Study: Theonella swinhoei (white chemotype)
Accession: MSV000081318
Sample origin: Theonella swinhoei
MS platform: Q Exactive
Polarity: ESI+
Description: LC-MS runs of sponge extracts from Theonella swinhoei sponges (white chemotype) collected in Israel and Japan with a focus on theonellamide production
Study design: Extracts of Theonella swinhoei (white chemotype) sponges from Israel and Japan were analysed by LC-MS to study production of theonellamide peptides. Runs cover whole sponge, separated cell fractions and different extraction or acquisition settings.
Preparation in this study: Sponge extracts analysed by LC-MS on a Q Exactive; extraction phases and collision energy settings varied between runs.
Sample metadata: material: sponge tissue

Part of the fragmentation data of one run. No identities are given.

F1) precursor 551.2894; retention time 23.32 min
"Ion m/z","abundance"
"71.087","3"
"89.060","7"
"92.100","8"
"133.086","3"
"158.964","3"
"332.682","3"
"392.155","3"
"509.358","16"
"533.279","100"
"534.282","34"
"551.289","31"

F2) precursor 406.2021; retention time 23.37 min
"Ion m/z","abundance"
"119.061","2"
"195.091","4"
"212.118","100"
"213.121","12"
"313.144","7"
"406.202","26"

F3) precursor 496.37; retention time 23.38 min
"Ion m/z","abundance"
"86.097","4"
"104.107","46"
"105.111","2"
"184.073","100"
"185.077","5"
"478.329","8"
"479.331","3"

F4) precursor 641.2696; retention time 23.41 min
"Ion m/z","abundance"
"92.100","5"
"93.070","2"
"176.992","20"
"203.053","7"
"265.007","30"
"283.018","100"
"284.022","3"
"357.055","7"
"359.260","9"
"381.239","2"
"399.250","18"
"400.252","5"
"461.138","3"
"461.205","72"
"462.209","18"
"479.215","13"
"641.268","44"

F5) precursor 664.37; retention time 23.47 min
"Ion m/z","abundance"
"92.107","5"
"104.107","3"
"117.055","4"
"131.070","4"
"133.086","23"
"161.080","3"
"177.112","6"
"205.107","18"
"286.990","55"
"287.992","4"
"379.220","3"
"483.189","100"
"484.190","35"
"485.194","10"
"495.267","4"
"551.333","3"
"607.391","3"
"614.687","3"

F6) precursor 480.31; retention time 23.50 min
"Ion m/z","abundance"
"89.060","5"
"101.916","4"
"104.107","31"
"109.102","4"
"168.078","42"
"184.073","44"
"308.295","6"
"308.329","4"
"311.123","6"
"311.259","6"
"325.273","100"
"326.276","22"
"339.288","81"
"340.292","25"
"353.437","5"
"394.248","4"
"423.378","17"
"461.429","18"

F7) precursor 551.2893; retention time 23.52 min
"Ion m/z","abundance"
"57.071","2"
"83.086","2"
"89.060","2"
"95.086","3"
"104.107","8"
"121.101","2"
"168.078","7"
"184.073","16"
"533.278","100"
"534.282","37"
"551.288","34"

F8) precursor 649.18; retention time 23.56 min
"Ion m/z","abundance"
"184.073","87"
"203.006","21"
"271.205","25"
"297.257","83"
"369.171","26"
"371.187","45"
"389.197","25"
"426.514","25"
"453.175","29"
"469.150","28"
"499.176","50"
"577.520","33"
"602.277","83"
"603.269","23"
"607.245","100"
"609.284","77"
"647.337","25"
"647.488","29"

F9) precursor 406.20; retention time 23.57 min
"Ion m/z","abundance"
"57.071","6"
"69.070","3"
"71.086","3"
"85.102","3"
"95.086","3"
"109.101","2"
"115.964","6"
"195.092","3"
"212.118","100"
"213.000","9"
"213.121","14"
"213.931","6"
"231.011","6"
"232.928","13"
"250.937","8"
"313.145","9"
"367.857","3"
"406.202","55"

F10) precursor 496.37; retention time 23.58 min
"Ion m/z","abundance"
"86.097","4"
"104.107","53"
"105.111","3"
"184.073","100"
"185.077","5"
"478.328","8"
"479.331","3"

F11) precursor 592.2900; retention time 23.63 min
"Ion m/z","abundance"
"86.097","4"
"92.106","6"
"104.107","100"
"105.111","3"
"133.086","4"
"184.073","4"
"191.106","3"
"232.928","10"
"250.938","8"
"411.089","6"
"461.198","3"
"487.211","3"
"490.260","14"
"532.253","3"
"533.261","3"
"546.289","14"
"547.287","4"
"592.287","14"

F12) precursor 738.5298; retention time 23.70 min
"Ion m/z","abundance"
"59.050","4"
"81.071","5"
"89.060","4"
"95.086","9"
"97.101","4"
"104.107","12"
"109.101","3"
"120.967","4"
"123.117","4"
"164.008","15"
"237.221","5"
"313.270","4"
"329.387","3"
"549.487","100"
"550.490","33"
"575.502","4"
"597.486","4"
"733.793","3"
